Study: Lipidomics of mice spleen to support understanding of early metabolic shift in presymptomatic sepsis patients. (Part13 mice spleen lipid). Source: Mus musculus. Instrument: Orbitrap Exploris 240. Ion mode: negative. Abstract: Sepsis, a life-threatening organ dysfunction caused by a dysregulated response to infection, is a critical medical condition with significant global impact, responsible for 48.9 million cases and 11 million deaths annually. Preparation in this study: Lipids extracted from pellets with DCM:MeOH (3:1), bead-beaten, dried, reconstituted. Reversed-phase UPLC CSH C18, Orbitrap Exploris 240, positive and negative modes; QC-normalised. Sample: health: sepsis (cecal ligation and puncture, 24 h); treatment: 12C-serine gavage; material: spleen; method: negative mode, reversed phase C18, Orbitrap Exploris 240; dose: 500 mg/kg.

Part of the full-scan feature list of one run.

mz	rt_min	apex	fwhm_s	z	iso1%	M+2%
221.842	0.53	8.7e5	3	-	-	-
255.822	0.53	6.7e5	3	-	-	-
257.819	0.53	6.5e5	3	-	-	-
259.816	0.53	2.1e5	3	-	-	-
229.921	0.53	1.9e5	17	-	-	-
339.916	0.53	1.9e5	3	-	-	-
341.913	0.53	1.6e5	3	-	-	-
303.939	0.53	1.5e5	10	-	-	-
223.840	0.53	1.4e5	5	-	-	-
299.866	0.53	1.3e5	3	-	-	-
297.869	0.53	1.3e5	3	-	-	-
275.824	0.53	1.2e5	2	-	-	-
201.802	0.54	9.8e5	2	-	-	-
228.846	0.54	6.5e5	3	-	-	-
209.834	0.54	5.8e5	2	-	-	-
242.898	0.54	5.7e5	3	-	-	-
230.843	0.54	4.2e5	3	-	-	-
244.895	0.54	4.0e5	3	-	-	-
278.828	0.54	3.0e5	2	-	-	-
280.825	0.54	2.2e5	2	-	-	-
221.889	0.54	1.9e5	3	-	-	-
252.927	0.56	1.9e5	2	-	-	-
267.073	0.57	4.0e5	3	-	-	-
224.856	0.57	1.2e5	3	-	-	-
243.062	0.58	3.6e5	3	-	-	-
280.952	0.58	2.2e5	3	-	-	-
241.083	0.58	1.9e5	3	-	-	-
248.960	0.58	1.5e5	4	-	-	-
226.966	0.58	1.3e5	9	-	-	-
378.918	0.58	1.3e5	7	-	-	-
394.892	0.59	1.3e5	5	-	-	-
221.025	0.61	4.8e5	10	-	-	-
242.943	0.61	3.6e5	30	-	-	-
204.974	0.61	1.3e5	9	-	-	-
282.989	0.62	3.9e5	6	-	-	-
251.966	0.62	1.7e5	5	-	-	-
252.997	0.62	1.3e5	9	-	-	-
291.885	0.63	2.5e5	5	-	-	-
301.914	0.63	1.7e5	6	-	-	-
301.000	0.63	1.6e5	4	-	-	-
355.009	0.63	1.5e5	5	-	-	-
461.977	0.63	1.4e5	5	-	-	-
293.882	0.63	1.3e5	5	-	-	-
507.984	0.63	1.2e5	3	-	-	-
339.955	0.64	8.8e5	5	1	20	12
535.996	0.64	8.0e5	4	1	38	27
385.961	0.64	5.7e5	5	1	20	-
225.008	0.64	4.8e5	5	-	-	-
325.017	0.64	2.0e5	5	-	-	-
387.000	0.64	1.8e5	4	-	-	-
253.015	0.64	1.6e5	5	-	-	-
260.932	0.64	1.6e5	5	-	-	-
479.030	0.64	1.4e5	4	1	36	-
255.945	0.64	1.3e5	5	-	-	-
313.884	0.64	1.3e5	4	-	-	-
297.022	0.64	1.3e5	5	-	-	-
309.963	0.65	9.7e5	5	1	15	9
282.009	0.65	6.5e5	5	1	13	-
384.000	0.65	6.5e5	4	1	26	15
459.998	0.65	6.3e5	4	1	42	27
301.931	0.65	6.1e5	5	-	-	-
283.006	0.65	5.1e5	5	-	-	-
224.027	0.65	4.9e5	5	1	9	-
225.025	0.65	4.2e5	4	-	-	-
228.960	0.65	4.0e5	6	1	12	79
342.992	0.65	3.9e5	5	1	28	-
219.060	0.65	2.9e5	5	-	-	-
319.080	0.65	2.4e5	5	-	-	-
242.176	0.65	2.1e5	5	-	-	-
275.919	0.65	1.6e5	4	-	-	-
254.937	0.65	1.6e5	5	-	-	-
277.917	0.65	1.5e5	4	-	-	-
507.043	0.65	1.4e5	4	-	-	-
355.047	0.65	1.3e5	3	-	-	-
373.935	0.65	1.3e5	4	-	-	-
361.916	0.65	1.2e5	5	-	-	-
289.906	0.66	6.6e5	5	1	11	69
365.903	0.66	5.7e5	5	1	19	73
288.936	0.66	3.1e5	28	1	19	17
241.039	0.66	2.4e5	4	-	-	-
610.015	0.66	2.0e5	4	-	-	-
327.015	0.66	1.3e5	5	-	-	-
293.900	0.66	1.2e5	5	-	-	-
207.837	0.70	2.1e5	5	-	-	-
219.845	0.71	4.5e5	5	-	-	-
439.922	0.71	3.3e5	3	-	-	-
221.842	0.71	3.1e5	5	-	-	-
441.919	0.71	2.3e5	3	-	-	-
321.059	0.71	2.3e5	3	-	-	-
215.868	0.71	2.2e5	8	-	-	-
407.940	0.71	1.9e5	2	-	-	-
426.952	0.71	1.5e5	3	-	-	-
304.958	0.72	3.2e5	4	-	-	-
203.065	0.72	2.1e5	3	-	-	-
210.884	0.72	1.6e5	5	-	-	-
433.006	0.72	1.3e5	5	-	-	-
259.924	0.72	1.2e5	3	-	-	-
325.967	0.73	4.1e5	5	-	-	-
212.882	0.73	1.5e5	3	-	-	-
299.043	0.74	9.7e5	3	1	12	-
323.969	0.74	9.4e5	4	-	-	-
311.168	0.74	8.6e5	3	1	19	-
373.045	0.74	5.4e5	5	-	-	-
351.074	0.74	5.4e5	3	-	-	-
420.250	0.74	5.1e5	3	-	-	-
374.245	0.74	5.1e5	3	-	-	-
269.131	0.74	4.9e5	3	-	-	-
529.166	0.74	4.0e5	4	-	-	-
267.002	0.74	3.9e5	5	-	-	-
351.034	0.74	3.8e5	4	-	-	-
578.033	0.74	3.5e5	4	-	-	-
548.090	0.74	3.4e5	4	-	-	-
317.037	0.74	3.3e5	2	-	-	-
295.091	0.74	3.3e5	3	-	-	-
395.005	0.74	2.2e5	3	-	-	-
469.059	0.74	1.8e5	3	-	-	-
267.096	0.74	1.8e5	3	-	-	-
269.000	0.74	1.6e5	5	-	-	-
558.119	0.74	1.6e5	5	-	-	-
291.200	0.74	1.5e5	4	-	-	-
277.184	0.74	1.4e5	3	-	-	-
574.038	0.75	1.0e6	5	1	27	96
321.982	0.75	9.3e5	6	1	35	14
226.006	0.75	8.6e5	3	-	-	-
203.087	0.75	8.2e5	7	-	-	-
240.059	0.75	7.6e5	5	-	-	-
315.058	0.75	7.4e5	4	1	22	-
325.184	0.75	6.4e5	4	1	26	-
661.250	0.75	5.0e5	3	-	-	-
404.150	0.75	5.0e5	3	1	29	-
421.226	0.75	4.8e5	3	-	-	-
339.200	0.75	4.5e5	3	-	-	-
493.242	0.75	3.9e5	13	1	27	-
338.984	0.75	3.5e5	5	-	-	-
677.221	0.75	3.3e5	3	1	49	-
487.112	0.75	2.8e5	3	-	-	-
203.074	0.75	2.6e5	5	-	-	-
570.846	0.75	2.2e5	18	-	-	-
248.900	0.75	2.1e5	7	-	-	-
201.071	0.75	2.1e5	5	-	-	-
397.002	0.75	1.7e5	3	-	-	-
378.950	0.75	1.7e5	5	-	-	-
384.949	0.75	1.7e5	6	-	-	-
513.940	0.75	1.6e5	9	-	-	-
381.951	0.75	1.6e5	5	-	-	-
293.177	0.75	1.6e5	5	-	-	-
375.024	0.75	1.5e5	3	-	-	-
262.075	0.76	7.2e5	3	-	-	-
241.057	0.76	5.3e5	4	-	-	-
227.004	0.76	4.6e5	3	-	-	-
434.872	0.76	3.1e5	19	-	-	-
502.859	0.76	2.5e5	16	-	-	-
398.036	0.76	1.9e5	5	-	-	-
353.031	0.76	1.8e5	5	-	-	-
429.050	0.76	1.6e5	5	-	-	-
456.991	0.76	1.3e5	4	-	-	-
456.862	0.76	1.3e5	12	-	-	-
265.148	0.77	9.9e5	3	-	-	-
423.936	0.77	8.7e5	5	1	29	43
530.042	0.77	7.8e5	5	1	42	-
405.011	0.77	6.8e5	5	1	23	12
608.036	0.77	6.1e5	5	1	48	-
459.980	0.77	3.9e5	3	-	-	-
299.026	0.77	3.7e5	5	-	-	-
339.056	0.77	3.4e5	5	-	-	-
372.901	0.77	2.6e5	23	-	-	-
476.011	0.77	2.1e5	3	-	-	-
310.870	0.77	1.7e5	10	-	-	-
427.989	0.77	1.6e5	6	-	-	-
632.817	0.77	1.6e5	7	-	-	-
339.992	0.77	1.5e5	3	-	-	-
431.026	0.78	9.7e5	3	1	28	17
381.986	0.78	7.7e5	6	1	33	-
371.958	0.78	7.4e5	4	1	25	-
327.034	0.78	5.7e5	5	-	-	-
396.959	0.78	5.2e5	4	-	-	-
377.947	0.78	4.8e5	4	-	-	-
399.035	0.78	4.6e5	6	-	-	-
449.951	0.78	4.2e5	3	-	-	-
328.956	0.78	3.8e5	6	-	-	-
329.029	0.78	3.4e5	6	-	-	-
371.041	0.78	3.2e5	4	-	-	-
451.969	0.78	2.8e5	6	-	-	-
440.888	0.78	2.3e5	27	-	-	-
365.089	0.78	2.2e5	5	-	-	-
400.972	0.78	2.0e5	7	-	-	-
261.115	0.78	1.8e5	3	-	-	-
451.948	0.78	1.8e5	6	-	-	-
330.953	0.78	1.7e5	5	-	-	-
387.959	0.78	1.6e5	5	-	-	-
361.929	0.78	1.5e5	6	-	-	-
329.964	0.78	1.5e5	5	-	-	-
369.080	0.78	1.5e5	4	-	-	-
505.047	0.80	2.1e5	2	-	-	-
293.087	0.80	2.1e5	5	-	-	-
465.983	0.80	1.5e5	4	-	-	-
386.930	0.81	2.0e5	5	-	-	-
294.885	0.81	1.6e5	20	-	-	-
549.090	0.82	1.0e6	3	1	58	25
371.065	0.82	6.3e5	5	-	-	-
367.918	0.82	4.7e5	6	1	17	-
417.961	0.82	2.5e5	5	-	-	-
367.987	0.82	2.3e5	3	-	-	-
493.063	0.82	1.5e5	3	-	-	-
234.761	0.82	1.3e5	12	-	-	-
566.016	0.82	1.3e5	3	-	-	-
429.987	0.83	8.7e5	4	1	27	12
399.901	0.83	8.4e5	3	1	21	102
603.991	0.83	6.9e5	3	1	48	76
451.016	0.83	5.7e5	4	1	25	-
415.086	0.83	5.0e5	3	1	24	-
285.065	0.83	4.9e5	3	-	-	-
413.924	0.83	4.7e5	3	1	19	-
818.110	0.83	4.4e5	3	-	-	-
401.993	0.83	3.8e5	3	-	-	-
391.963	0.83	3.5e5	4	-	-	-
283.066	0.83	3.3e5	3	-	-	-
622.052	0.83	3.2e5	3	-	-	-
459.912	0.83	3.1e5	3	-	-	-
469.941	0.83	3.0e5	3	1	35	56
460.040	0.83	2.9e5	8	-	-	-
417.046	0.83	2.8e5	3	1	28	-
612.024	0.83	2.8e5	3	1	55	-
407.933	0.83	2.6e5	4	1	30	-
469.021	0.83	2.4e5	3	-	-	-
434.010	0.83	2.3e5	3	-	-	-
607.986	0.83	2.1e5	3	-	-	-
444.040	0.83	2.1e5	3	-	-	-
461.909	0.83	2.0e5	3	-	-	-
445.041	0.83	1.9e5	3	-	-	-
393.961	0.83	1.8e5	3	-	-	-
477.964	0.84	7.9e5	7	1	41	50
487.993	0.84	6.7e5	7	1	41	19
511.162	0.84	5.6e5	3	1	38	-
403.895	0.84	3.1e5	3	-	-	-
682.055	0.84	2.4e5	5	1	65	-
232.764	0.84	1.6e5	12	-	-	-
325.997	0.85	6.7e5	3	-	-	-
530.086	0.85	6.3e5	3	1	38	-
336.025	0.85	4.5e5	3	-	-	-
327.993	0.85	4.2e5	3	-	-	-
540.115	0.85	4.1e5	3	-	-	-
346.054	0.85	2.6e5	3	-	-	-
568.268	0.85	2.3e5	3	-	-	-
461.037	0.85	2.2e5	7	-	-	-
414.995	0.85	2.1e5	5	-	-	-
494.109	0.85	1.9e5	5	-	-	-
321.904	0.85	1.4e5	22	-	-	-
309.174	0.86	2.2e5	5	-	-	-
642.033	0.87	5.9e5	2	1	45	50
623.108	0.87	5.3e5	2	1	43	-
568.128	0.87	3.5e5	3	-	-	-
441.937	0.88	8.8e5	5	1	22	15
451.966	0.88	7.5e5	4	1	19	-
470.978	0.88	7.0e5	4	1	35	19
445.976	0.88	7.0e5	4	1	34	-
497.954	0.88	6.9e5	3	1	24	55
313.078	0.88	6.6e5	4	1	26	12
606.056	0.88	6.5e5	3	1	52	42
299.026	0.88	5.5e5	5	1	24	-
507.983	0.88	4.9e5	4	1	54	24
456.005	0.88	4.2e5	3	1	42	-
460.949	0.88	4.0e5	4	-	-	-
473.054	0.88	3.7e5	4	1	37	-
479.029	0.88	3.0e5	4	-	-	-
525.988	0.88	2.8e5	5	-	-	-
396.001	0.88	2.7e5	3	-	-	-
401.052	0.88	2.6e5	4	-	-	-
462.946	0.88	2.4e5	3	-	-	-
421.226	0.88	2.4e5	3	-	-	-
445.060	0.88	2.3e5	4	1	34	-
474.991	0.88	2.3e5	3	-	-	-
716.053	0.88	2.3e5	3	-	-	-
678.080	0.88	1.8e5	3	-	-	-
312.172	0.88	1.7e5	5	-	-	-
718.050	0.88	1.7e5	3	-	-	-
491.979	0.88	1.5e5	3	-	-	-
472.055	0.88	1.5e5	4	-	-	-
502.008	0.88	1.5e5	3	-	-	-
698.129	0.88	1.3e5	3	-	-	-
343.994	0.88	1.3e5	8	-	-	-
540.001	0.88	1.2e5	3	-	-	-
497.034	0.89	2.6e5	4	-	-	-
515.959	0.89	2.4e5	3	1	39	-
403.048	0.89	1.7e5	3	-	-	-
544.268	0.89	1.6e5	4	-	-	-
397.001	0.89	1.5e5	3	-	-	-
353.200	0.89	1.4e5	3	-	-	-
535.019	0.89	1.4e5	5	-	-	-
586.315	0.90	4.4e5	3	1	35	-
489.014	0.90	3.5e5	3	-	-	-
462.023	0.90	1.3e5	4	-	-	-
666.059	0.92	7.5e5	3	1	52	36
427.921	0.92	2.2e5	3	-	-	-
210.012	0.92	1.8e5	3	-	-	-
431.961	0.92	1.5e5	3	-	-	-
456.963	0.93	1.3e5	3	-	-	-
562.315	0.94	2.8e5	5	1	26	-
207.837	0.94	2.8e5	12	-	-	-
205.840	0.94	2.5e5	13	-	-	-
217.866	0.94	1.4e5	7	-	-	-
219.845	0.95	5.0e5	13	-	-	-
215.868	0.95	2.4e5	10	-	-	-
473.073	0.96	1.9e5	4	1	34	-
512.299	0.96	1.6e5	5	-	-	-
325.184	0.97	6.7e5	7	1	20	-
224.027	0.97	3.0e5	5	1	16	-
293.179	0.97	2.0e5	4	-	-	-
255.822	0.97	1.3e5	7	-	-	-
257.819	0.98	1.3e5	12	-	-	-
501.099	0.99	3.6e5	5	-	-	-
680.318	0.99	3.3e5	4	1	37	-
221.842	0.99	3.1e5	13	-	-	-
533.058	0.99	2.6e5	4	1	46	30
810.275	0.99	2.3e5	2	-	-	-
742.288	1.00	3.2e5	3	-	-	-
551.983	1.00	2.9e5	4	1	43	56
490.015	1.00	2.5e5	3	-	-	-
508.939	1.00	1.8e5	3	-	-	-
491.012	1.00	1.7e5	3	-	-	-
668.272	1.00	1.3e5	3	-	-	-
497.910	1.00	1.2e5	3	-	-	-
489.050	1.01	8.2e5	4	1	34	19
507.975	1.01	5.4e5	3	1	34	47
562.012	1.01	4.1e5	5	1	42	33
606.302	1.01	1.4e5	3	-	-	-
204.974	1.01	1.4e5	14	-	-	-
493.923	1.01	1.2e5	3	1	48	-
518.004	1.03	5.3e5	4	1	41	-
221.025	1.03	5.1e5	29	-	-	-
493.242	1.03	4.4e5	27	1	35	-
359.083	1.03	3.9e5	4	-	-	-
346.018	1.03	2.5e5	5	-	-	-
252.996	1.03	1.4e5	6	-	-	-
256.955	1.04	8.8e5	31	-	-	-
786.275	1.04	4.8e5	3	1	31	-
295.228	1.04	4.1e5	4	-	-	-
733.253	1.04	3.1e5	3	-	-	-
592.265	1.04	2.8e5	4	-	-	-
848.244	1.04	2.3e5	3	-	-	-
724.305	1.04	2.0e5	5	-	-	-
916.234	1.04	1.6e5	4	-	-	-
371.065	1.04	1.6e5	6	-	-	-
231.932	1.04	1.6e5	11	-	-	-
580.299	1.04	1.5e5	3	-	-	-
475.052	1.04	1.4e5	5	-	-	-
513.939	1.05	8.5e5	5	1	34	79
528.309	1.05	6.1e5	5	1	25	-
1131.662	1.05	5.6e5	3	1	83	-
578.301	1.05	4.4e5	5	-	-	-
527.965	1.05	3.7e5	3	-	-	-
640.292	1.05	3.3e5	4	-	-	-
654.236	1.05	2.9e5	4	-	-	-
756.072	1.05	2.6e5	3	-	-	-
452.072	1.05	2.3e5	4	-	-	-
517.936	1.05	2.2e5	6	-	-	-
343.227	1.05	2.2e5	5	-	-	-
672.291	1.05	2.1e5	3	-	-	-
605.321	1.05	2.1e5	3	-	-	-
704.300	1.05	1.8e5	3	-	-	-
450.262	1.05	1.6e5	7	-	-	-
646.289	1.05	1.5e5	3	-	-	-
708.259	1.05	1.5e5	5	-	-	-
345.032	1.06	2.2e5	3	-	-	-
203.087	1.07	7.9e5	5	-	-	-
1107.662	1.07	7.7e5	3	1	36	-
203.074	1.07	2.8e5	5	-	-	-
709.254	1.07	2.8e5	5	1	57	-
357.013	1.07	1.6e5	6	-	-	-
375.025	1.07	1.5e5	4	-	-	-
530.023	1.08	1.0e6	4	1	41	-
694.288	1.08	1.0e6	5	1	30	12
504.309	1.08	7.1e5	4	1	28	-
1083.661	1.08	6.4e5	3	1	51	-
507.938	1.08	6.1e5	7	1	39	50
554.302	1.08	4.6e5	3	-	-	-
519.995	1.08	4.5e5	5	1	46	-
784.993	1.08	4.3e5	2	-	-	-
814.061	1.08	4.1e5	3	1	62	49
762.275	1.08	3.8e5	4	-	-	-
818.288	1.08	3.6e5	3	-	-	-
1043.609	1.08	3.4e5	3	1	42	-
546.071	1.08	3.4e5	3	-	-	-
616.293	1.08	3.1e5	3	-	-	-
624.049	1.08	2.4e5	5	1	60	-
648.292	1.08	2.4e5	3	-	-	-
680.300	1.08	1.9e5	3	-	-	-
742.254	1.08	1.7e5	5	-	-	-
864.090	1.08	1.7e5	3	-	-	-
671.066	1.08	1.7e5	3	-	-	-
201.071	1.08	1.6e5	5	-	-	-
892.233	1.08	1.6e5	3	-	-	-
470.019	1.08	1.5e5	4	-	-	-
866.085	1.08	1.4e5	3	-	-	-
581.320	1.08	1.2e5	4	-	-	-
571.973	1.09	7.0e5	5	1	38	50
525.988	1.09	6.6e5	5	-	-	-
1019.610	1.09	5.4e5	3	1	46	-
568.265	1.09	4.8e5	4	-	-	-
616.247	1.09	3.2e5	3	1	38	-
